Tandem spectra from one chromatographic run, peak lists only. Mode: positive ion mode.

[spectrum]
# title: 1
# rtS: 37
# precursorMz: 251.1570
idx	mass/charge	rel. int.
1	81.048	9
2	82.055	9
3	83.063	21
4	93.048	28
5	95.063	9
6	110.074	100
7	111.078	6
8	125.074	5
9	178.137	11
10	195.117	5

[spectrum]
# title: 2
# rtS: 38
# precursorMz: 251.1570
idx	mass/charge	rel. int.
1	81.048	10
2	82.056	10
3	83.063	24
4	93.048	28
5	95.064	8
6	110.074	100
7	121.091	7
8	136.103	12
9	137.110	9
10	178.138	11

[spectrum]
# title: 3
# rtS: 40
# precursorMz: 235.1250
idx	mass/charge	rel. int.
1	93.048	16
2	110.074	100
3	111.076	6
4	121.042	4
5	121.082	5
6	154.077	4
7	162.106	12
8	235.123	6

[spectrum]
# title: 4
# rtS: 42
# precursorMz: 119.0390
idx	mass/charge	rel. int.
1	65.014	8
2	77.042	51
3	78.042	5
4	79.045	21
5	80.054	12
6	91.057	15
7	92.027	19
8	103.056	21
9	107.063	100
10	119.038	6

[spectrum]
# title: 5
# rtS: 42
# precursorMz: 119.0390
idx	mass/charge	rel. int.
1	65.017	10
2	77.042	67
3	78.041	7
4	79.045	18
5	80.053	9
6	91.057	30
7	92.028	15
8	103.057	29
9	107.063	100
10	108.071	6

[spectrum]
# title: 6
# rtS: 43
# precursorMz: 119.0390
idx	mass/charge	rel. int.
1	65.018	20
2	77.041	100
3	79.045	19
4	80.052	11
5	91.057	48
6	92.027	31
7	103.057	33
8	104.061	8
9	107.063	84
10	119.039	20

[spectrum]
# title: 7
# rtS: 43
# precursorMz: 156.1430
idx	mass/charge	rel. int.
1	70.069	14
2	92.027	21
3	103.057	7
4	115.058	30
5	117.060	18
6	119.038	46
7	130.068	100
8	132.083	13
9	142.069	6
10	143.076	19

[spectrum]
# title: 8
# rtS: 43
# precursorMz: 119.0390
idx	mass/charge	rel. int.
1	65.016	17
2	77.041	100
3	79.043	12
4	80.052	9
5	91.056	34
6	92.027	40
7	103.056	32
8	107.064	44
9	108.071	9
10	119.038	25

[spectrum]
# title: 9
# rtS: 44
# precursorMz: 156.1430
idx	mass/charge	rel. int.
1	70.068	15
2	92.027	17
3	103.056	6
4	115.057	31
5	117.060	14
6	119.038	30
7	128.056	6
8	130.068	100
9	132.083	9
10	143.076	11

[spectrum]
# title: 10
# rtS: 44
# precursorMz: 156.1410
idx	mass/charge	rel. int.
1	70.068	15
2	92.026	16
3	103.058	7
4	115.057	25
5	117.060	10
6	119.038	24
7	130.068	100
8	132.084	8
9	142.068	7
10	143.076	14

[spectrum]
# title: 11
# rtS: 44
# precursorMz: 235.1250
idx	mass/charge	rel. int.
1	70.068	9
2	81.047	12
3	82.055	14
4	83.063	23
5	91.057	8
6	93.048	29
7	103.057	6
8	110.074	100
9	118.068	21
10	119.076	28

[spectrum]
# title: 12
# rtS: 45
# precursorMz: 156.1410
idx	mass/charge	rel. int.
1	70.068	22
2	92.026	25
3	103.058	8
4	115.056	34
5	117.061	16
6	119.039	35
7	130.068	100
8	132.083	9
9	142.068	13
10	143.077	21

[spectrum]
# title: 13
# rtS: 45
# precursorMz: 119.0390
idx	mass/charge	rel. int.
1	65.016	10
2	77.041	100
3	78.043	8
4	80.051	10
5	91.057	49
6	92.026	17
7	103.057	41
8	107.063	25
9	117.064	7
10	119.040	9

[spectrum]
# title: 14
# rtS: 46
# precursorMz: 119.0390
idx	mass/charge	rel. int.
1	65.015	7
2	77.041	100
3	78.044	19
4	79.045	4
5	91.057	46
6	92.027	13
7	103.057	40
8	104.060	5
9	107.064	18
10	117.058	4

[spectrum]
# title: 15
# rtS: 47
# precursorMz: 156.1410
idx	mass/charge	rel. int.
1	70.068	84
2	92.028	45
3	96.083	15
4	98.100	16
5	99.064	9
6	103.055	25
7	115.058	31
8	119.039	24
9	130.068	100
10	132.086	9

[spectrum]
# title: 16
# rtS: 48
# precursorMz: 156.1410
idx	mass/charge	rel. int.
1	70.067	100
2	77.037	20
3	80.054	20
4	82.068	37
5	92.027	15
6	94.070	13
7	97.013	12
8	115.059	20
9	119.035	12
10	130.066	27

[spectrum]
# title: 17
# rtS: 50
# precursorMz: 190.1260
idx	mass/charge	rel. int.
1	77.041	15
2	91.057	33
3	103.058	16
4	104.057	19
5	105.071	12
6	117.060	10
7	118.068	100
8	119.075	59
9	120.083	15
10	130.070	6

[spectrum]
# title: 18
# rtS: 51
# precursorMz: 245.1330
idx	mass/charge	rel. int.
1	77.041	16
2	79.057	29
3	91.056	7
4	97.079	100
5	103.057	83
6	104.060	8
7	107.052	16
8	109.080	10
9	110.086	5
10	125.074	6

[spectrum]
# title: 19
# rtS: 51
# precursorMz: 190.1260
idx	mass/charge	rel. int.
1	77.040	11
2	91.057	20
3	92.062	8
4	103.057	9
5	104.054	11
6	105.072	5
7	117.062	11
8	118.067	100
9	119.075	45
10	130.068	5

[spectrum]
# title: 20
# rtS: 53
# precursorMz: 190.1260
idx	mass/charge	rel. int.
1	77.040	6
2	91.057	37
3	92.064	5
4	103.058	12
5	104.054	11
6	117.061	10
7	118.068	100
8	119.075	61
9	130.069	4
10	156.084	7

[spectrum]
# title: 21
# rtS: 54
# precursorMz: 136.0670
idx	mass/charge	rel. int.
1	65.016	4
2	92.027	41
3	94.043	7
4	119.038	100
5	136.066	15

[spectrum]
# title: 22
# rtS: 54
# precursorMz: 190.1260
idx	mass/charge	rel. int.
1	77.043	7
2	91.056	37
3	103.058	12
4	104.055	15
5	105.072	5
6	117.064	9
7	118.067	100
8	119.074	56
9	120.080	8
10	130.070	6

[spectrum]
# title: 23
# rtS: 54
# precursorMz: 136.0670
idx	mass/charge	rel. int.
1	65.015	4
2	67.031	4
3	92.027	40
4	94.042	6
5	119.038	100
6	120.040	4
7	136.063	13

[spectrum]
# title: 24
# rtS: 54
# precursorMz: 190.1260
idx	mass/charge	rel. int.
1	77.042	6
2	91.057	28
3	103.058	13
4	104.052	9
5	117.060	6
6	118.069	100
7	119.075	43
8	120.084	8
9	130.068	8
10	156.084	6

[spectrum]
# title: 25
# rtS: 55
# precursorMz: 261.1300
idx	mass/charge	rel. int.
1	70.068	13
2	77.041	9
3	91.057	32
4	98.063	11
5	107.052	100
6	108.055	6
7	113.074	7
8	119.052	12
9	136.079	26
10	154.076	11

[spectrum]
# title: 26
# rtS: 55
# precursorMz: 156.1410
idx	mass/charge	rel. int.
1	70.069	100
2	72.084	15
3	80.053	17
4	82.068	35
5	86.062	11
6	87.071	17
7	94.072	17
8	98.099	21
9	115.055	13
10	130.067	14

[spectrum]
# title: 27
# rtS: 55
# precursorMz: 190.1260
idx	mass/charge	rel. int.
1	91.056	41
2	92.065	5
3	103.057	14
4	104.053	7
5	104.066	5
6	105.070	7
7	117.060	11
8	118.068	100
9	119.075	50
10	120.083	9

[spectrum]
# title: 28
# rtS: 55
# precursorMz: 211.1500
idx	mass/charge	rel. int.
1	70.068	6
2	84.083	4
3	85.042	10
4	86.099	5
5	97.079	100
6	98.082	5
7	109.079	11
8	113.111	9
9	125.075	5
10	211.148	7

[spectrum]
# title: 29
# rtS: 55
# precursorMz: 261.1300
idx	mass/charge	rel. int.
1	70.068	14
2	77.041	6
3	91.057	34
4	98.062	12
5	107.052	100
6	108.055	6
7	113.074	7
8	119.053	10
9	136.079	27
10	154.078	13

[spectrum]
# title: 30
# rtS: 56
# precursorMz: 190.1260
idx	mass/charge	rel. int.
1	91.057	26
2	92.062	9
3	103.057	13
4	104.055	14
5	105.070	10
6	116.061	8
7	117.058	11
8	118.068	100
9	119.075	57
10	120.083	9

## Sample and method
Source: Bacillus velezensis
Instrument: Xevo G2 Q-Tof
Preparation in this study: Extracts from agar cultures analysed by LC-MS on a Xevo G2 Q-Tof, centroid data; three injections per sample.
Treatment: monoculture (no co-culture partner)
Medium: LB
Study: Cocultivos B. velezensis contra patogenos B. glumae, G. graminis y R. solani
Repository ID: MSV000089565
